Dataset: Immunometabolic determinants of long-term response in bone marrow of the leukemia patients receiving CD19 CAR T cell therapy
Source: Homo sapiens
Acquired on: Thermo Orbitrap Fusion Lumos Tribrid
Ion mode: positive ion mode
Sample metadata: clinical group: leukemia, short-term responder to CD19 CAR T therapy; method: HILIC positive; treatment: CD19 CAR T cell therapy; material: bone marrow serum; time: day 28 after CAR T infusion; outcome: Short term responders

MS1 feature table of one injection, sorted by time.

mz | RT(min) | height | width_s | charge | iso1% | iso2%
112.0505 | 5.47 | 3.2e5 | 5 | - | - | -
356.2429 | 5.48 | 2.6e5 | 5 | - | - | -
479.3332 | 5.49 | 1.4e6 | 3 | - | - | -
130.0842 | 5.49 | 8.8e5 | 4 | - | - | -
242.2229 | 5.49 | 8.5e5 | 8 | - | - | -
100.0505 | 5.50 | 1.7e6 | 8 | - | - | -
534.2969 | 5.50 | 7.6e5 | 2 | - | - | -
86.0964 | 5.50 | 7.0e5 | 24 | - | - | -
126.1365 | 5.50 | 5.6e5 | 48 | - | - | -
124.3354 | 5.50 | 4.1e5 | 5 | - | - | -
438.2982 | 5.51 | 1.2e6 | 2 | - | - | -
339.2893 | 5.52 | 1.0e6 | 2 | - | - | -
352.1656 | 5.52 | 6.1e5 | 2 | - | - | -
291.2532 | 5.52 | 4.6e5 | 24 | - | - | -
445.1774 | 5.52 | 2.9e5 | 16 | - | - | -
194.1176 | 5.52 | 2.5e5 | 9 | - | - | -
322.2952 | 5.52 | 1.9e5 | 25 | - | - | -
336.2172 | 5.52 | 1.9e5 | 4 | - | - | -
210.1601 | 5.53 | 4.1e5 | 29 | - | - | -
149.0961 | 5.53 | 3.9e5 | 16 | - | - | -
414.3214 | 5.53 | 3.4e5 | 2 | - | - | -
220.1333 | 5.53 | 3.3e5 | 8 | - | - | -
480.3441 | 5.53 | 2.3e5 | 4 | - | - | -
460.2035 | 5.53 | 2.2e5 | 23 | - | - | -
141.1023 | 5.53 | 2.2e5 | 3 | - | - | -
82.0525 | 5.53 | 2.0e5 | 6 | - | - | -
187.0979 | 5.53 | 1.9e5 | 7 | - | - | -
208.1696 | 5.53 | 1.6e5 | 15 | - | - | -
528.3075 | 5.54 | 1.7e6 | 3 | 1 | 32 | -
312.2172 | 5.54 | 1.1e6 | 7 | 1 | 16 | -
337.2738 | 5.54 | 1.0e6 | 2 | - | - | -
533.2546 | 5.54 | 2.6e5 | 15 | - | - | -
125.0709 | 5.54 | 2.5e5 | 12 | - | - | -
261.0676 | 5.54 | 1.8e5 | 6 | - | - | -
296.1494 | 5.54 | 1.7e5 | 12 | - | - | -
262.1915 | 5.54 | 1.7e5 | 12 | - | - | -
268.9984 | 5.54 | 1.6e5 | 10 | - | - | -
101.1073 | 5.55 | 6.4e5 | 30 | - | - | -
210.9931 | 5.55 | 5.8e5 | 22 | - | - | -
412.3057 | 5.55 | 4.5e5 | 2 | 1 | 21 | -
298.1148 | 5.55 | 4.3e5 | 4 | - | - | -
166.0723 | 5.55 | 4.1e5 | 4 | - | - | -
313.2739 | 5.55 | 4.0e5 | 3 | - | - | -
444.3795 | 5.55 | 3.5e5 | 16 | - | - | -
385.2738 | 5.55 | 3.2e5 | 2 | - | - | -
94.1356 | 5.55 | 3.1e5 | 5 | - | - | -
548.2748 | 5.55 | 2.3e5 | 2 | - | - | -
285.0945 | 5.55 | 2.2e5 | 17 | - | - | -
380.1678 | 5.55 | 1.6e5 | 16 | - | - | -
158.1539 | 5.56 | 1.8e6 | 3 | 1 | 10 | -
125.1073 | 5.56 | 1.2e6 | 20 | - | - | -
305.1974 | 5.56 | 8.7e5 | 6 | 1 | 15 | -
361.2738 | 5.56 | 6.2e5 | 2 | - | - | -
102.1277 | 5.56 | 5.8e5 | 10 | - | - | -
524.2744 | 5.56 | 5.4e5 | 4 | 1 | 34 | -
625.5189 | 5.56 | 3.4e5 | 2 | - | - | -
356.1677 | 5.56 | 3.0e5 | 5 | - | - | -
238.1438 | 5.56 | 2.7e5 | 15 | - | - | -
146.0600 | 5.56 | 2.6e5 | 6 | - | - | -
112.0586 | 5.56 | 2.6e5 | 9 | - | - | -
466.2924 | 5.56 | 2.4e5 | 2 | - | - | -
146.9804 | 5.56 | 1.9e5 | 16 | - | - | -
300.2171 | 5.57 | 1.7e6 | 6 | 1 | 15 | -
339.2893 | 5.57 | 1.2e6 | 2 | - | - | -
156.1131 | 5.57 | 8.0e5 | 12 | - | - | -
599.5032 | 5.57 | 6.8e5 | 2 | - | - | -
388.3055 | 5.57 | 6.2e5 | 3 | - | - | -
341.3049 | 5.57 | 4.8e5 | 3 | - | - | -
269.0995 | 5.57 | 4.7e5 | 8 | - | - | -
144.9822 | 5.57 | 3.7e5 | 22 | - | - | -
228.0198 | 5.57 | 3.7e5 | 23 | - | - | -
267.2067 | 5.57 | 2.9e5 | 16 | - | - | -
229.0038 | 5.57 | 2.7e5 | 16 | - | - | -
228.1959 | 5.57 | 2.4e5 | 23 | - | - | -
190.0975 | 5.57 | 2.3e5 | 6 | - | - | -
484.2537 | 5.57 | 2.0e5 | 17 | - | - | -
165.1386 | 5.57 | 1.9e5 | 16 | - | - | -
312.1149 | 5.57 | 1.9e5 | 17 | - | - | -
157.1336 | 5.57 | 1.7e5 | 9 | - | - | -
435.2196 | 5.57 | 1.6e5 | 15 | - | - | -
218.0925 | 5.57 | 1.6e5 | 16 | - | - | -
256.2999 | 5.57 | 1.6e5 | 16 | - | - | -
118.1226 | 5.58 | 1.5e6 | 7 | - | - | -
386.2900 | 5.58 | 8.9e5 | 3 | 1 | 24 | -
450.1393 | 5.58 | 7.8e5 | 2 | 1 | 23 | -
603.5342 | 5.58 | 6.0e5 | 2 | 1 | 42 | -
486.1965 | 5.58 | 4.6e5 | 3 | - | - | -
455.0946 | 5.58 | 3.5e5 | 2 | - | - | -
91.0542 | 5.58 | 3.3e5 | 5 | - | - | -
601.5180 | 5.58 | 3.1e5 | 2 | - | - | -
491.1520 | 5.58 | 2.1e5 | 3 | - | - | -
336.1919 | 5.58 | 2.0e5 | 15 | - | - | -
500.2751 | 5.59 | 1.3e6 | 3 | 1 | 29 | -
337.2737 | 5.59 | 1.2e6 | 3 | - | - | -
358.2588 | 5.59 | 1.1e6 | 8 | 1 | 20 | -
130.0651 | 5.60 | 8.6e5 | 3 | - | - | -
585.2703 | 5.60 | 5.6e5 | 4 | 1 | 32 | -
105.0658 | 5.60 | 5.1e5 | 5 | - | - | -
330.2275 | 5.60 | 4.4e5 | 4 | - | - | -
326.1962 | 5.60 | 4.2e5 | 3 | 1 | 28 | -
575.5028 | 5.60 | 4.1e5 | 2 | 1 | 36 | -
436.2824 | 5.60 | 2.5e5 | 2 | - | - | -
440.2771 | 5.60 | 2.0e5 | 2 | - | - | -
577.5181 | 5.60 | 1.8e5 | 2 | - | - | -
457.3036 | 5.60 | 1.7e5 | 15 | - | - | -
490.2799 | 5.60 | 1.7e5 | 13 | - | - | -
317.1572 | 5.60 | 1.6e5 | 6 | - | - | -
296.2146 | 5.61 | 1.6e6 | 6 | 2 | 34 | -
540.3657 | 5.61 | 1.5e6 | 3 | 1 | 31 | -
476.2758 | 5.61 | 1.1e6 | 2 | 1 | 26 | -
591.4213 | 5.61 | 9.4e5 | 6 | 1 | 35 | 10
313.2738 | 5.61 | 6.4e5 | 3 | - | - | -
384.2744 | 5.61 | 3.7e5 | 3 | - | - | -
114.0661 | 5.62 | 8.1e5 | 3 | - | - | -
452.2771 | 5.62 | 5.7e5 | 3 | 1 | 20 | -
83.0603 | 5.63 | 8.5e5 | 4 | - | - | -
88.0505 | 5.63 | 2.6e5 | 13 | - | - | -
217.1047 | 5.63 | 2.6e5 | 16 | - | - | -
87.0917 | 5.63 | 2.4e5 | 16 | - | - | -
538.3499 | 5.63 | 2.0e5 | 5 | - | - | -
102.0914 | 5.63 | 1.6e5 | 22 | - | - | -
139.1230 | 5.64 | 4.6e5 | 11 | - | - | -
448.3058 | 5.64 | 4.2e5 | 2 | - | - | -
479.2284 | 5.64 | 1.6e5 | 9 | - | - | -
105.0658 | 5.65 | 6.3e5 | 5 | - | - | -
271.0925 | 5.65 | 3.6e5 | 7 | 1 | 19 | -
534.3163 | 5.65 | 3.6e5 | 4 | 1 | 25 | -
111.0917 | 5.65 | 3.3e5 | 16 | - | - | -
218.0482 | 5.65 | 2.8e5 | 5 | - | - | -
241.2038 | 5.65 | 2.2e5 | 3 | - | - | -
126.0662 | 5.65 | 1.7e5 | 6 | - | - | -
360.2744 | 5.66 | 6.0e5 | 2 | - | - | -
332.2432 | 5.66 | 3.5e5 | 5 | 1 | 23 | -
80.1310 | 5.67 | 3.2e5 | 28 | - | - | -
375.2616 | 5.67 | 3.0e5 | 3 | 2 | 45 | -
182.1652 | 5.67 | 2.4e5 | 8 | - | - | -
478.1970 | 5.67 | 2.2e5 | 8 | 1 | 30 | -
493.1678 | 5.67 | 2.0e5 | 4 | - | - | -
149.0233 | 5.67 | 1.8e5 | 4 | - | - | -
172.0870 | 5.67 | 1.6e5 | 3 | - | - | -
118.0862 | 5.68 | 4.9e5 | 12 | - | - | -
358.2588 | 5.68 | 4.1e5 | 3 | - | - | -
87.0553 | 5.68 | 2.8e5 | 15 | - | - | -
299.1392 | 5.68 | 2.3e5 | 5 | - | - | -
583.2546 | 5.69 | 1.4e6 | 4 | 1 | 39 | 8
581.2393 | 5.69 | 2.1e5 | 5 | - | - | -
160.0869 | 5.69 | 1.8e5 | 2 | - | - | -
271.1653 | 5.70 | 6.1e5 | 2 | - | - | -
293.1475 | 5.70 | 2.6e5 | 3 | - | - | -
197.1284 | 5.70 | 2.1e5 | 16 | - | - | -
122.0812 | 5.70 | 1.6e5 | 15 | - | - | -
236.1760 | 5.71 | 2.2e5 | 6 | - | - | -
234.1966 | 5.71 | 2.0e5 | 15 | - | - | -
99.0917 | 5.71 | 1.9e5 | 16 | - | - | -
100.1121 | 5.71 | 1.8e5 | 25 | - | - | -
170.1288 | 5.72 | 6.7e5 | 15 | 1 | 10 | -
81.0447 | 5.72 | 4.7e5 | 4 | - | - | -
178.1187 | 5.72 | 2.4e5 | 12 | - | - | -
179.0353 | 5.72 | 2.0e5 | 13 | - | - | -
274.2013 | 5.72 | 2.0e5 | 3 | - | - | -
304.2120 | 5.73 | 3.8e5 | 3 | - | - | -
138.0549 | 5.73 | 2.3e5 | 8 | - | - | -
264.0495 | 5.73 | 1.6e5 | 4 | - | - | -
284.1466 | 5.74 | 1.2e6 | 5 | 1 | 9 | -
570.1459 | 5.74 | 9.2e5 | 2 | 1 | 22 | -
120.0655 | 5.74 | 4.9e5 | 15 | - | - | -
493.1677 | 5.74 | 3.7e5 | 2 | - | - | -
149.0233 | 5.74 | 2.3e5 | 2 | - | - | -
488.2120 | 5.74 | 1.9e5 | 3 | - | - | -
153.0407 | 5.74 | 1.9e5 | 5 | - | - | -
73.0760 | 5.74 | 1.8e5 | 4 | - | - | -
140.0019 | 5.75 | 1.6e6 | 15 | - | - | -
240.1020 | 5.75 | 8.6e5 | 8 | 1 | 20 | -
467.3476 | 5.76 | 8.6e5 | 3 | 1 | 30 | -
579.3749 | 5.76 | 2.7e5 | 2 | - | - | -
321.2578 | 5.76 | 2.7e5 | 3 | - | - | -
402.2849 | 5.76 | 2.5e5 | 2 | - | - | -
206.1176 | 5.76 | 2.2e5 | 11 | - | - | -
119.1260 | 5.76 | 2.2e5 | 19 | - | - | -
494.2848 | 5.76 | 1.6e5 | 3 | - | - | -
330.2276 | 5.77 | 1.3e6 | 2 | 1 | 15 | -
339.2681 | 5.77 | 7.9e5 | 3 | 1 | 26 | -
508.3740 | 5.77 | 6.9e5 | 2 | - | - | -
178.2871 | 5.77 | 2.7e5 | 5 | - | - | -
196.1444 | 5.77 | 2.7e5 | 17 | - | - | -
488.2755 | 5.77 | 2.2e5 | 3 | - | - | -
271.1653 | 5.78 | 1.1e6 | 3 | 1 | 16 | -
151.0866 | 5.78 | 9.9e5 | 3 | - | - | -
463.2325 | 5.78 | 4.1e5 | 2 | - | - | -
293.1474 | 5.78 | 3.9e5 | 3 | - | - | -
302.1964 | 5.78 | 3.4e5 | 3 | - | - | -
248.0589 | 5.78 | 1.5e5 | 4 | - | - | -
462.2673 | 5.79 | 1.0e6 | 2 | 1 | 22 | -
533.3255 | 5.79 | 8.2e5 | 2 | 1 | 28 | -
480.2779 | 5.79 | 4.0e5 | 2 | 1 | 34 | -
498.2879 | 5.79 | 3.1e5 | 2 | - | - | -
538.2808 | 5.79 | 2.7e5 | 2 | - | - | -
516.2990 | 5.79 | 1.7e5 | 2 | - | - | -
332.2434 | 5.80 | 1.3e6 | 3 | 1 | 19 | -
299.1392 | 5.80 | 8.2e5 | 4 | 1 | 18 | -
72.0808 | 5.80 | 1.7e5 | 5 | - | - | -
283.1079 | 5.80 | 1.5e5 | 4 | - | - | -
585.2701 | 5.81 | 4.7e5 | 3 | 1 | 27 | -
178.2896 | 5.81 | 3.1e5 | 4 | - | - | -
377.1456 | 5.81 | 2.2e5 | 3 | - | - | -
284.1858 | 5.81 | 1.9e5 | 7 | - | - | -
591.4215 | 5.82 | 1.2e6 | 4 | 1 | 30 | -
279.0933 | 5.83 | 8.6e5 | 2 | 1 | 18 | -
120.0807 | 5.83 | 6.2e5 | 2 | - | - | -
272.1857 | 5.83 | 3.0e5 | 3 | - | - | -
157.9746 | 5.83 | 2.9e5 | 20 | - | - | -
200.0230 | 5.83 | 2.3e5 | 18 | - | - | -
328.2120 | 5.83 | 1.7e5 | 3 | - | - | -
181.0285 | 5.84 | 1.1e6 | 21 | - | - | -
200.9966 | 5.84 | 4.0e5 | 22 | - | - | -
158.0125 | 5.84 | 2.4e5 | 20 | - | - | -
124.0869 | 5.85 | 1.7e6 | 8 | - | - | -
120.0808 | 5.85 | 8.7e5 | 4 | 1 | 10 | -
386.2385 | 5.85 | 2.3e5 | 5 | - | - | -
458.3475 | 5.85 | 1.9e5 | 4 | - | - | -
199.0012 | 5.86 | 1.0e6 | 26 | - | - | -
86.0964 | 5.86 | 6.0e5 | 3 | - | - | -
251.1027 | 5.86 | 3.3e5 | 3 | - | - | -
347.1677 | 5.86 | 1.7e5 | 3 | - | - | -
129.1022 | 5.86 | 1.0e6 | 3 | 1 | 8 | -
74.0713 | 5.86 | 3.6e5 | 2 | - | - | -
170.9699 | 5.86 | 3.0e5 | 5 | - | - | -
490.2072 | 5.86 | 2.7e5 | 3 | - | - | -
160.1332 | 5.86 | 2.2e5 | 8 | - | - | -
180.1020 | 5.86 | 2.2e5 | 5 | - | - | -
430.2646 | 5.86 | 1.8e5 | 5 | - | - | -
303.1417 | 5.86 | 1.5e5 | 3 | - | - | -
125.1073 | 5.87 | 7.6e5 | 9 | 1 | 11 | -
532.2513 | 5.87 | 7.2e5 | 7 | 1 | 33 | 6
111.0553 | 5.87 | 6.3e5 | 5 | - | - | -
118.0862 | 5.87 | 5.1e5 | 5 | - | - | -
156.9840 | 5.87 | 4.0e5 | 4 | - | - | -
152.0473 | 5.87 | 2.9e5 | 5 | - | - | -
106.0862 | 5.87 | 2.8e5 | 26 | - | - | -
558.1436 | 5.87 | 2.8e5 | 2 | - | - | -
261.0676 | 5.87 | 2.7e5 | 6 | - | - | -
444.3797 | 5.87 | 2.6e5 | 4 | 1 | 25 | -
137.1073 | 5.87 | 2.2e5 | 5 | - | - | -
337.1427 | 5.87 | 2.1e5 | 5 | - | - | -
253.1047 | 5.87 | 1.8e5 | 5 | - | - | -
301.1185 | 5.87 | 1.7e5 | 8 | - | - | -
281.1133 | 5.88 | 9.6e5 | 2 | 1 | 10 | -
137.0458 | 5.88 | 8.5e5 | 4 | - | - | -
221.0922 | 5.88 | 3.6e5 | 24 | - | - | -
220.1082 | 5.88 | 1.6e5 | 23 | - | - | -
279.1318 | 5.88 | 1.5e5 | 3 | - | - | -
280.1365 | 5.88 | 1.5e5 | 7 | - | - | -
85.0760 | 5.89 | 1.8e5 | 5 | - | - | -
338.1224 | 5.90 | 5.5e5 | 2 | - | - | -
542.1486 | 5.90 | 2.2e5 | 2 | - | - | -
366.1170 | 5.91 | 4.4e5 | 3 | - | - | -
115.0866 | 5.92 | 2.4e5 | 4 | - | - | -
122.0964 | 5.93 | 3.5e5 | 7 | - | - | -
107.0491 | 5.93 | 1.8e5 | 4 | - | - | -
265.1770 | 5.97 | 1.1e6 | 9 | 1 | 13 | -
170.1287 | 5.97 | 3.6e5 | 5 | 1 | 10 | -
206.1400 | 5.97 | 2.4e5 | 12 | 1 | 10 | -
207.1240 | 5.97 | 2.3e5 | 7 | - | - | -
156.1131 | 5.98 | 4.1e5 | 3 | 1 | 9 | -
172.0968 | 5.98 | 1.8e5 | 3 | - | - | -
126.0913 | 5.98 | 1.6e5 | 2 | - | - | -
280.1543 | 5.99 | 6.6e5 | 3 | - | - | -
514.1540 | 5.99 | 2.3e5 | 4 | 1 | 27 | -
102.1277 | 5.99 | 2.1e5 | 4 | - | - | -
243.1340 | 6.02 | 3.0e5 | 3 | - | - | -
304.2120 | 6.03 | 1.4e6 | 3 | 1 | 15 | -
122.0964 | 6.03 | 3.3e5 | 6 | - | - | -
102.1277 | 6.03 | 2.3e5 | 22 | 1 | 8 | -
444.0566 | 6.03 | 1.6e5 | 8 | - | - | -
393.0505 | 6.03 | 1.6e5 | 7 | - | - | -
713.0664 | 6.04 | 1.1e6 | 8 | 1 | 8 | 77
338.0503 | 6.04 | 8.2e5 | 8 | - | - | -
709.0722 | 6.04 | 4.5e5 | 9 | 1 | 9 | -
283.0500 | 6.04 | 4.4e5 | 8 | - | - | -
342.0442 | 6.04 | 2.4e5 | 8 | - | - | -
446.0536 | 6.04 | 2.1e5 | 8 | 1 | 30 | 60
339.0486 | 6.04 | 2.1e5 | 9 | - | - | -
177.0436 | 6.05 | 1.1e6 | 8 | - | - | -
179.0406 | 6.05 | 1.1e6 | 8 | - | - | -
711.0693 | 6.05 | 8.7e5 | 9 | 1 | 8 | -
285.0471 | 6.05 | 6.7e5 | 8 | - | - | -
340.0472 | 6.05 | 6.0e5 | 8 | - | - | -
717.0603 | 6.05 | 4.8e5 | 8 | 1 | 6 | 41
287.0442 | 6.05 | 4.5e5 | 8 | - | - | -
181.0376 | 6.05 | 3.5e5 | 8 | - | - | -
336.0533 | 6.05 | 3.4e5 | 8 | - | - | -
391.0535 | 6.05 | 1.7e5 | 8 | - | - | -
126.1364 | 6.06 | 3.3e5 | 3 | - | - | -
246.1700 | 6.07 | 1.5e6 | 6 | 1 | 12 | -
207.1128 | 6.08 | 3.7e5 | 4 | - | - | -
80.1309 | 6.08 | 2.7e5 | 4 | - | - | -
144.9822 | 6.09 | 8.6e5 | 14 | - | - | -
208.1161 | 6.09 | 7.7e5 | 4 | 1 | 10 | -
146.9804 | 6.09 | 3.9e5 | 14 | - | - | -
124.0869 | 6.10 | 6.5e5 | 6 | - | - | -
83.0603 | 6.10 | 6.3e5 | 9 | - | - | -
118.0862 | 6.10 | 2.9e5 | 6 | - | - | -
344.1491 | 6.11 | 6.2e5 | 5 | 1 | 20 | -
266.1385 | 6.11 | 3.4e5 | 3 | - | - | -
243.1340 | 6.11 | 2.1e5 | 3 | - | - | -
464.1912 | 6.12 | 5.3e5 | 6 | 1 | 29 | -
81.0447 | 6.12 | 3.6e5 | 12 | - | - | -
97.0760 | 6.12 | 2.2e5 | 6 | - | - | -
302.1962 | 6.12 | 1.6e5 | 4 | - | - | -
287.1003 | 6.13 | 1.7e6 | 2 | 1 | 13 | -
84.0444 | 6.13 | 1.4e6 | 3 | 1 | 4 | -
248.0918 | 6.13 | 6.6e5 | 3 | 1 | 12 | -
247.1078 | 6.13 | 5.5e5 | 2 | 1 | 18 | -
91.0541 | 6.13 | 5.1e5 | 3 | - | - | -
129.0658 | 6.13 | 4.8e5 | 2 | - | - | -
136.0757 | 6.13 | 4.1e5 | 2 | 1 | 9 | -
117.0480 | 6.13 | 2.1e5 | 2 | - | - | -
147.0764 | 6.13 | 2.0e5 | 3 | - | - | -
323.1714 | 6.14 | 1.2e6 | 3 | 1 | 17 | -
118.0862 | 6.14 | 7.0e5 | 2 | - | - | -
361.2737 | 6.14 | 2.5e5 | 2 | - | - | -
603.2926 | 6.14 | 2.3e5 | 3 | - | - | -
149.1074 | 6.14 | 1.7e5 | 3 | - | - | -
117.1135 | 6.15 | 1.9e5 | 2 | - | - | -
302.1236 | 6.16 | 8.3e5 | 2 | - | - | -
524.1583 | 6.16 | 2.0e5 | 6 | - | - | -
307.0790 | 6.16 | 1.6e5 | 2 | - | - | -
246.1086 | 6.17 | 3.2e5 | 4 | - | - | -
104.1070 | 6.18 | 1.3e6 | 14 | - | - | -
124.0869 | 6.18 | 8.0e5 | 5 | - | - | -
86.0964 | 6.18 | 3.6e5 | 5 | - | - | -
246.1238 | 6.18 | 3.3e5 | 4 | - | - | -
175.0714 | 6.18 | 3.0e5 | 6 | - | - | -
199.1012 | 6.18 | 2.2e5 | 8 | - | - | -
267.1436 | 6.18 | 1.7e5 | 4 | - | - | -
81.0447 | 6.19 | 4.0e5 | 43 | - | - | -
173.1285 | 6.20 | 1.2e6 | 5 | 1 | 8 | -
244.1544 | 6.20 | 9.0e5 | 3 | 1 | 15 | -
323.1714 | 6.20 | 8.7e5 | 3 | - | - | -
84.0444 | 6.20 | 5.4e5 | 2 | - | - | -
126.1364 | 6.20 | 4.7e5 | 15 | - | - | -
152.0706 | 6.20 | 3.5e5 | 4 | - | - | -
248.0919 | 6.20 | 2.8e5 | 3 | - | - | -
129.0658 | 6.20 | 2.3e5 | 2 | - | - | -
303.0743 | 6.20 | 2.1e5 | 3 | - | - | -
136.0757 | 6.20 | 2.0e5 | 2 | - | - | -
83.0603 | 6.21 | 7.9e5 | 2 | - | - | -
80.1310 | 6.21 | 3.3e5 | 9 | - | - | -
509.3346 | 6.21 | 2.3e5 | 2 | - | - | -
106.0862 | 6.22 | 9.2e5 | 4 | - | - | -
124.0869 | 6.22 | 8.3e5 | 7 | - | - | -
149.0961 | 6.22 | 3.5e5 | 47 | - | - | -
257.0744 | 6.22 | 2.2e5 | 4 | - | - | -
253.1046 | 6.22 | 1.8e5 | 21 | - | - | -
532.2514 | 6.23 | 6.9e5 | 44 | - | - | -
146.1175 | 6.23 | 3.3e5 | 5 | - | - | -
152.0473 | 6.23 | 2.3e5 | 24 | - | - | -
266.1655 | 6.23 | 1.9e5 | 26 | - | - | -
86.0964 | 6.24 | 9.7e5 | 4 | - | - | -
100.1121 | 6.24 | 2.7e5 | 17 | - | - | -
326.1459 | 6.24 | 1.8e5 | 3 | - | - | -
304.1293 | 6.26 | 5.5e5 | 3 | 1 | 16 | -
484.1159 | 6.26 | 4.6e5 | 4 | 1 | 19 | -
101.0709 | 6.26 | 2.9e5 | 21 | - | - | -
444.3795 | 6.26 | 2.8e5 | 20 | - | - | -
490.1528 | 6.26 | 2.3e5 | 5 | - | - | -
326.1112 | 6.26 | 1.7e5 | 5 | - | - | -
199.0635 | 6.26 | 1.5e5 | 4 | - | - | -
526.1541 | 6.27 | 1.3e6 | 4 | 1 | 26 | -
299.1391 | 6.27 | 5.3e5 | 8 | 1 | 18 | -
156.9840 | 6.27 | 3.8e5 | 13 | - | - | -
166.0862 | 6.27 | 3.3e5 | 4 | - | - | -
88.0505 | 6.27 | 3.0e5 | 5 | - | - | -
175.0578 | 6.27 | 2.6e5 | 4 | - | - | -
533.2546 | 6.27 | 2.5e5 | 44 | - | - | -
99.0665 | 6.27 | 2.2e5 | 3 | - | - | -
246.0431 | 6.27 | 1.9e5 | 3 | - | - | -
322.2953 | 6.27 | 1.9e5 | 43 | - | - | -
280.1366 | 6.27 | 1.5e5 | 25 | - | - | -
83.0603 | 6.28 | 8.3e5 | 5 | - | - | -
134.1175 | 6.28 | 6.9e5 | 4 | - | - | -
209.1173 | 6.28 | 2.1e5 | 3 | - | - | -
112.0505 | 6.28 | 1.8e5 | 3 | - | - | -
256.9093 | 6.28 | 1.6e5 | 9 | - | - | -
255.0977 | 6.28 | 1.6e5 | 3 | - | - | -
105.0658 | 6.29 | 6.2e5 | 3 | - | - | -
414.3002 | 6.29 | 3.4e5 | 3 | 1 | 37 | -
245.0997 | 6.29 | 2.8e5 | 4 | - | - | -
223.1178 | 6.29 | 2.5e5 | 7 | - | - | -
202.1802 | 6.30 | 1.6e5 | 26 | - | - | -
483.3426 | 6.31 | 3.4e5 | 5 | - | - | -
115.0866 | 6.31 | 2.3e5 | 10 | - | - | -
118.0862 | 6.32 | 1.5e6 | 8 | - | - | -
87.0553 | 6.32 | 2.9e5 | 4 | - | - | -
352.3057 | 6.32 | 2.4e5 | 27 | - | - | -
116.0818 | 6.32 | 1.9e5 | 18 | - | - | -
209.0557 | 6.33 | 1.5e6 | 3 | 1 | 11 | -
412.2846 | 6.33 | 1.1e6 | 5 | 1 | 27 | -
466.3160 | 6.33 | 8.5e5 | 4 | 1 | 30 | -
124.0869 | 6.33 | 7.6e5 | 5 | - | - | -
